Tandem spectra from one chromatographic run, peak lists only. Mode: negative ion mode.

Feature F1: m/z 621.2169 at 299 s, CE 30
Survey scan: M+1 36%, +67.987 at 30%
{"mz": [127.001], "intensity": [100]}

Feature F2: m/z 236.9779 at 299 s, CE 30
{"mz": [193.219], "intensity": [100]}

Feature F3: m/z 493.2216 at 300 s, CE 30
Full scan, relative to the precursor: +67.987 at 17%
{"mz": [249.186, 275.166, 293.176, 325.203], "intensity": [24, 11, 100, 42]}

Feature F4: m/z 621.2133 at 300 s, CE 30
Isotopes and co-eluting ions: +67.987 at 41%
{"mz": [127.001], "intensity": [100]}

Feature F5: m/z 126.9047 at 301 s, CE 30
{"mz": [126.905], "intensity": [100]}

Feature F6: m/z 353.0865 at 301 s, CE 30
{"mz": [191.058], "intensity": [100]}

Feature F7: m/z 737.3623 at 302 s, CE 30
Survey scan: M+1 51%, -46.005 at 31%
{"mz": [293.212, 397.135, 415.148], "intensity": [100, 62, 67]}

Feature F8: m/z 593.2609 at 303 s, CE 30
{"mz": [593.267], "intensity": [100]}

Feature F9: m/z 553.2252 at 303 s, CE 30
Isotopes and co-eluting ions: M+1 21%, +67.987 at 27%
{"mz": [127.001, 467.227], "intensity": [100, 61]}

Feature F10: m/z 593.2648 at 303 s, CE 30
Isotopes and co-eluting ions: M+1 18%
{"mz": [593.265], "intensity": [100]}

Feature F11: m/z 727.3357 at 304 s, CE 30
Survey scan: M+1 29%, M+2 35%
{"mz": [193.048], "intensity": [100]}

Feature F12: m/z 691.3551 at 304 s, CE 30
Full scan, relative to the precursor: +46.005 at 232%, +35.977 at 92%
{"mz": [219.329, 589.404], "intensity": [100, 92]}

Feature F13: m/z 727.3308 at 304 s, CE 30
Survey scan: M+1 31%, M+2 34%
{"mz": [193.050], "intensity": [100]}

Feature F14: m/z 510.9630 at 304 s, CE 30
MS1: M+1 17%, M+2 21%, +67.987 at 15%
{"mz": [313.037, 415.983, 431.007], "intensity": [8, 29, 100]}

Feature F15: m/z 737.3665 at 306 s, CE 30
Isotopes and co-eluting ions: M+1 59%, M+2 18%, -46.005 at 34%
{"mz": [293.213, 397.136, 415.148], "intensity": [100, 29, 23]}

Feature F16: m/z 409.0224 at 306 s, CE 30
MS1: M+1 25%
{"mz": [299.019, 314.044], "intensity": [20, 100]}

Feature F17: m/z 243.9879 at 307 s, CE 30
{"mz": [198.034, 241.014, 242.021], "intensity": [70, 53, 100]}

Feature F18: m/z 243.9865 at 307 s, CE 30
{"mz": [242.023], "intensity": [100]}

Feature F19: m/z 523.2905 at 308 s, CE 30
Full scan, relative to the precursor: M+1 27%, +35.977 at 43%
{"mz": [161.024, 431.243, 449.255, 523.292], "intensity": [51, 100, 42, 56]}

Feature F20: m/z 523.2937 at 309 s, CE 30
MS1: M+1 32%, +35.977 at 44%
{"mz": [161.024, 431.244, 449.252, 523.295], "intensity": [100, 89, 46, 45]}

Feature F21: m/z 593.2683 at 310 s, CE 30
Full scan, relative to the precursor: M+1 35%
{"mz": [225.008, 593.265], "intensity": [12, 100]}

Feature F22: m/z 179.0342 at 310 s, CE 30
{"mz": [116.111, 135.044], "intensity": [73, 100]}

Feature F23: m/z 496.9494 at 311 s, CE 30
{"mz": [314.047, 416.990], "intensity": [100, 93]}

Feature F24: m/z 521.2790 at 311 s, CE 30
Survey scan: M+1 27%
{"mz": [161.024, 429.228, 521.281], "intensity": [58, 100, 68]}

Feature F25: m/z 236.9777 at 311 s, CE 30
{"mz": [115.625], "intensity": [100]}

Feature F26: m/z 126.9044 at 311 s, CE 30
{"mz": [126.906], "intensity": [100]}

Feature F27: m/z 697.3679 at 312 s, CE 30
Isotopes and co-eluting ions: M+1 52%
{"mz": [697.367], "intensity": [100]}

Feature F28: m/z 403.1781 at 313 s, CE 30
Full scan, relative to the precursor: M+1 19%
{"mz": [134.366, 327.162], "intensity": [43, 100]}

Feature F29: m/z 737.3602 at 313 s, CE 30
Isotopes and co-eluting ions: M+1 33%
{"mz": [293.213, 397.137, 415.143], "intensity": [100, 27, 28]}

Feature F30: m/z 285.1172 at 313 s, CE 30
{"mz": [269.086, 285.116], "intensity": [90, 100]}

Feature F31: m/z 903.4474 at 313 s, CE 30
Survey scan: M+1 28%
{"mz": [903.449], "intensity": [100]}

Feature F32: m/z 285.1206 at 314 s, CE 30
{"mz": [269.086, 270.094, 285.117], "intensity": [76, 22, 100]}

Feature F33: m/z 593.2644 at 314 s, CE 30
{"mz": [121.029, 209.046, 593.265], "intensity": [27, 100, 87]}

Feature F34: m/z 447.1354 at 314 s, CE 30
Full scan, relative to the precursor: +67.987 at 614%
{"mz": [209.621, 447.134], "intensity": [6, 100]}

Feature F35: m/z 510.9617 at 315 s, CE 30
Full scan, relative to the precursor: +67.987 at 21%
{"mz": [214.634, 313.035, 431.005], "intensity": [6, 28, 100]}

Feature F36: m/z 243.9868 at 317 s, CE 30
{"mz": [149.007, 242.023], "intensity": [100, 51]}

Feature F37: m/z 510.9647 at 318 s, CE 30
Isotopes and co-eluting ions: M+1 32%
{"mz": [331.410, 431.007], "intensity": [19, 100]}

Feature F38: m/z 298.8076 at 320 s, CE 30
{"mz": [126.905], "intensity": [100]}

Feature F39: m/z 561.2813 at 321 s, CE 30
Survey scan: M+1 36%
{"mz": [161.025, 279.198], "intensity": [100, 88]}

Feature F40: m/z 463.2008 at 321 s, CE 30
{"mz": [300.028, 301.037], "intensity": [100, 68]}

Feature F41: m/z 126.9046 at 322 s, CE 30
{"mz": [126.904], "intensity": [100]}

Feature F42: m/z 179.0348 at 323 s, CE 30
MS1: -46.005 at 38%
{"mz": [134.036], "intensity": [100]}

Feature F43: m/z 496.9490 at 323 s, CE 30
{"mz": [313.033, 314.039, 416.992], "intensity": [20, 39, 100]}

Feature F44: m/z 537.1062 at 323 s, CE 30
{"mz": [375.071], "intensity": [100]}

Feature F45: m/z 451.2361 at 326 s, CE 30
{"mz": [174.016, 202.122], "intensity": [100, 39]}

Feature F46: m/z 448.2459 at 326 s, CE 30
{"mz": [161.025, 162.029, 341.067], "intensity": [100, 45, 19]}

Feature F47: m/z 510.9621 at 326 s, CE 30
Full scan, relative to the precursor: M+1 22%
{"mz": [313.034, 431.006], "intensity": [24, 100]}

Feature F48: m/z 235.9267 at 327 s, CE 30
{"mz": [102.948], "intensity": [100]}

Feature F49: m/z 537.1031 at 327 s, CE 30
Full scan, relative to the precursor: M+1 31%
{"mz": [375.072], "intensity": [100]}

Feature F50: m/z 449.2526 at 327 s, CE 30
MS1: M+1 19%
{"mz": [161.025, 162.028], "intensity": [100, 18]}

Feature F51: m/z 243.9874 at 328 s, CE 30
{"mz": [242.026], "intensity": [100]}

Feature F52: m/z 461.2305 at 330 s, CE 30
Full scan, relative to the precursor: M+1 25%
{"mz": [202.254, 275.202], "intensity": [23, 100]}

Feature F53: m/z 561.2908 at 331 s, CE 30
{"mz": [328.015, 515.284], "intensity": [77, 100]}

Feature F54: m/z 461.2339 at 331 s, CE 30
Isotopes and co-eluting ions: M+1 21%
{"mz": [275.201, 293.210], "intensity": [76, 100]}

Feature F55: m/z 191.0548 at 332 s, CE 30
{"mz": [149.290], "intensity": [100]}

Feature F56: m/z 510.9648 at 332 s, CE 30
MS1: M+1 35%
{"mz": [415.986, 431.007], "intensity": [14, 100]}

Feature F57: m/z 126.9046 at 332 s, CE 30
{"mz": [126.905], "intensity": [100]}

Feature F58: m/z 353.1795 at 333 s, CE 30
{"mz": [183.012, 191.056, 353.178], "intensity": [65, 56, 100]}

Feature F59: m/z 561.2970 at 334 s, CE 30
{"mz": [515.286], "intensity": [100]}

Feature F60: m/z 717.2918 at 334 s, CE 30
{"mz": [173.044, 422.980], "intensity": [100, 42]}

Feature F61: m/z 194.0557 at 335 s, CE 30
{"mz": [134.032], "intensity": [100]}

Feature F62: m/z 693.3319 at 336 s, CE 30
{"mz": [249.184, 397.135], "intensity": [62, 100]}

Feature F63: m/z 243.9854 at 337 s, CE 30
{"mz": [242.022], "intensity": [100]}

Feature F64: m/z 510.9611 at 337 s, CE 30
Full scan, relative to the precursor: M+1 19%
{"mz": [313.037, 431.005], "intensity": [26, 100]}

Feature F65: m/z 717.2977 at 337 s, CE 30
{"mz": [173.045, 555.258], "intensity": [97, 100]}

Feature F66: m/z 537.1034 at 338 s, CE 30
{"mz": [375.074], "intensity": [100]}

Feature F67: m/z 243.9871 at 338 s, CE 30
{"mz": [198.034, 209.895], "intensity": [100, 43]}

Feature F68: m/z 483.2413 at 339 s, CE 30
{"mz": [245.079], "intensity": [100]}

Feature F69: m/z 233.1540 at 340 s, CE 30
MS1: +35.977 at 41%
{"mz": [233.153], "intensity": [100]}

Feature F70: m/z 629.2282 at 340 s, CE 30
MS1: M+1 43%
{"mz": [313.117, 468.181, 629.231], "intensity": [38, 73, 100]}

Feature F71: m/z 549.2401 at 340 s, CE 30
{"mz": [549.236], "intensity": [100]}

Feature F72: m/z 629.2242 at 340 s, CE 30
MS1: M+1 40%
{"mz": [313.117, 468.177, 629.229], "intensity": [45, 100, 88]}

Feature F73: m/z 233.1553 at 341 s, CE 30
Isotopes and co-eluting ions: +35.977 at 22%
{"mz": [233.155], "intensity": [100]}

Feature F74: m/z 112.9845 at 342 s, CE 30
{"mz": [108.405], "intensity": [100]}

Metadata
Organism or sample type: Ipomoea batatas
Acquired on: Shimadzu LCMS-9030
Sample: extract: 80% methanol; strain: Atacama; material: leaves; method: reversed-phase C18, negative mode, Shimadzu LCMS-9030 qTOF; number: 2; sample source: leaves Biological Replication
Project: Metabolomic profiles of sweet potato (Ipomoea batatas) cultivars: Insights into biochemical differences
